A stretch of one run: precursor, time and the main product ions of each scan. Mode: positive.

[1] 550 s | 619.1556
strong (>30%): 135.044 149.023 231.066 335.093 353.104 371.115
medium (5-30%): 105.017 109.027 127.037 159.024 187.077 201.053 249.077 323.094 341.099 354.103 355.116 372.112

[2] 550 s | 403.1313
strong (>30%): 137.059 165.056 179.035 231.066
medium (5-30%): 138.062 149.026 151.036 157.067 166.055 167.074 180.037 181.050 189.090 203.072 219.067 232.062 323.091 355.114

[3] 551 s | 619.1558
strong (>30%): 135.043 231.063 335.095 353.101 371.113
medium (5-30%): 85.029 109.027 127.040 145.046 149.024 159.029 187.074 201.055 249.076 323.087 354.106 355.118 372.120

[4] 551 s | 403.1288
strong (>30%): 165.055 179.035 231.063
medium (5-30%): 137.061 149.022 151.041 157.064 167.070 181.053 189.088 201.051 203.068 219.065 309.108 335.112 337.108 355.119 385.135

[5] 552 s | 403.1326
strong (>30%): 165.054 179.034
medium (5-30%): 137.061 149.025 151.043 153.050 157.067 161.058 180.033 181.051 189.087 203.066 219.066 221.078 231.066 337.099 355.123 385.124

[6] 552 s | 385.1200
strong (>30%): 137.060
medium (5-30%): 135.045 138.065 149.023 165.054 179.035 355.119
weak (<5%): 151.040 167.070 173.059 181.048 203.070 231.067 233.083 356.121

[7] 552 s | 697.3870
strong (>30%): 313.179 331.190
medium (5-30%): 189.058 203.072 257.114 275.127 314.177 332.193
weak (<5%): 109.105 123.117 191.069 215.070 217.092 243.103 276.132 285.158 301.175 569.281

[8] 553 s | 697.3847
strong (>30%): 313.179 331.191
medium (5-30%): 189.056 203.068 257.116 275.128 276.129 314.181 332.192
weak (<5%): 123.115 177.054 215.069 217.090 229.087 243.102 261.109 269.189 285.173

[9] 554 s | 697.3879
strong (>30%): 313.180 331.192
medium (5-30%): 203.073 215.071 257.118 275.129 314.181 332.193
weak (<5%): 109.100 123.118 189.059 204.073 221.086 243.099 269.197 276.134 285.153 333.194

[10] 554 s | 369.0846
strong (>30%): 149.023 151.036
medium (5-30%): 123.044 135.044 150.033 152.040 189.055 203.069 217.053 229.047 245.113 263.056 339.092 340.084
weak (<5%): 181.078 204.104 258.120 325.106

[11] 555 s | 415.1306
strong (>30%): 167.071
medium (5-30%): 165.055 168.074 173.059 179.033 203.071 231.064 385.124
weak (<5%): 145.063 180.040 181.049 232.068 233.083 386.128

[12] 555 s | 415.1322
strong (>30%): 167.071
medium (5-30%): 165.055 168.074 173.060 179.034 203.070 231.064 233.079 385.126
weak (<5%): 145.065 149.023 174.061 181.050 232.065 386.137

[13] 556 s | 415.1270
strong (>30%): 167.070
medium (5-30%): 165.055 168.074 173.059 179.034 203.070 231.065 385.127
weak (<5%): 149.023 180.038 181.050 232.065 233.079 386.140

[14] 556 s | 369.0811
strong (>30%): 135.043 149.024 151.037
medium (5-30%): 121.031 123.044 150.028 173.064 175.061 189.052 189.117 201.055 203.071 217.052 339.084 340.094 351.089
weak (<5%): 123.076 229.070

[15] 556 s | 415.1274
strong (>30%): 167.071
medium (5-30%): 165.053 168.076 173.060 179.034 203.070 231.065 233.078 385.128
weak (<5%): 145.064 149.022 181.049 232.068 386.137

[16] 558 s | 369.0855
strong (>30%): 135.042 149.024
medium (5-30%): 123.043 150.026 151.037 161.062 189.051 201.058 217.048 325.099 339.085
weak (<5%): 137.059 173.064 203.076 306.095 309.080 318.221 340.087

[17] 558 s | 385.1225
strong (>30%): 137.060
medium (5-30%): 135.043 138.062 149.025 151.040 165.054 167.070 173.058 179.035 201.055 203.069 355.115
weak (<5%): 143.047 181.049 231.063 233.080 356.116

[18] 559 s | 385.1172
strong (>30%): 137.059
medium (5-30%): 135.044 138.063 149.022 165.057 167.071 173.061 179.032 203.070 355.116
weak (<5%): 143.049 151.037 168.073 181.050 201.055 231.064 233.076 356.122

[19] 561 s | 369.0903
strong (>30%): 135.045 149.024
medium (5-30%): 150.026 151.036 189.053 201.057 217.049 339.089
weak (<5%): 93.034 123.042 136.048 173.055 275.065 333.084 340.087 351.082

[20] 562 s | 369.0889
strong (>30%): 149.022
medium (5-30%): 135.044 150.025 151.039 189.052 201.056 217.052 339.084
weak (<5%): 123.046 143.049 161.060 175.039 229.058 229.123 247.069 275.075 321.072 340.083

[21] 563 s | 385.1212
strong (>30%): 137.060
medium (5-30%): 135.044 138.062 165.055 179.035 181.050 203.070 355.117
weak (<5%): 143.049 149.023 151.041 167.071 173.062 231.067 233.080 356.124

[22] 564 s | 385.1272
strong (>30%): 137.060
medium (5-30%): 135.044 138.064 165.055 167.070 179.034 181.050 203.071 355.116
weak (<5%): 143.051 149.023 151.038 173.064 231.065 233.081 356.128 385.127

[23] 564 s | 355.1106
strong (>30%): 135.045 137.060 151.039
medium (5-30%): 123.043 136.048 138.064 143.050 149.025 152.044 161.062 173.063 177.055 203.069 319.091 325.116
weak (<5%): 153.044 255.065 355.113

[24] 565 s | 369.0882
strong (>30%): 149.022
medium (5-30%): 135.043 150.024 151.038 189.054 201.055 217.049 229.121 339.085
weak (<5%): 123.044 136.045 161.061 247.077 291.116 293.072 309.080 315.199 369.092

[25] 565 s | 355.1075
strong (>30%): 135.044 137.060 151.039
medium (5-30%): 123.045 138.063 143.050 149.023 173.059 325.111
weak (<5%): 136.046 138.033 152.045 161.061 201.060 203.071 217.048 309.130 319.090

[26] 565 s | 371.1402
strong (>30%): 149.023
medium (5-30%): 123.043 135.044 137.057 150.025 151.038 161.061 189.055 201.058 205.083 231.107 339.087 340.112
weak (<5%): 161.092 181.050 217.055 281.101 339.149

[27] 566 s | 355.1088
strong (>30%): 135.044 137.060 151.039
medium (5-30%): 123.047 136.045 138.062 143.050 149.024 161.058 173.060 325.106
weak (<5%): 115.054 122.038 177.052 187.043 203.073 205.089 319.093

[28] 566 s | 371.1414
strong (>30%): 149.023
medium (5-30%): 123.046 135.044 136.050 137.057 150.028 151.038 161.060 173.062 175.073 181.048 181.083 189.050 201.056 205.087 322.121 326.114 339.086

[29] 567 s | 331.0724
strong (>30%): 145.066 159.083 203.074 227.112 229.123 241.122 245.110 270.050 315.047 315.096 316.061
medium (5-30%): 69.071 95.087 107.084 189.052 257.112 286.062 287.044

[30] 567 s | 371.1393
strong (>30%): 135.044 149.024 151.039
medium (5-30%): 123.045 150.026 161.059 189.050 189.082 190.059 193.057 201.052 205.083 217.084 257.149 286.087 339.087 340.096 340.136

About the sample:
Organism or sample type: Eremophila calorhabdos
Mass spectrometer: micrOTOF-Q II
Phylogenetic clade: h14
Setting: eremean
Material: leaf extract
Study: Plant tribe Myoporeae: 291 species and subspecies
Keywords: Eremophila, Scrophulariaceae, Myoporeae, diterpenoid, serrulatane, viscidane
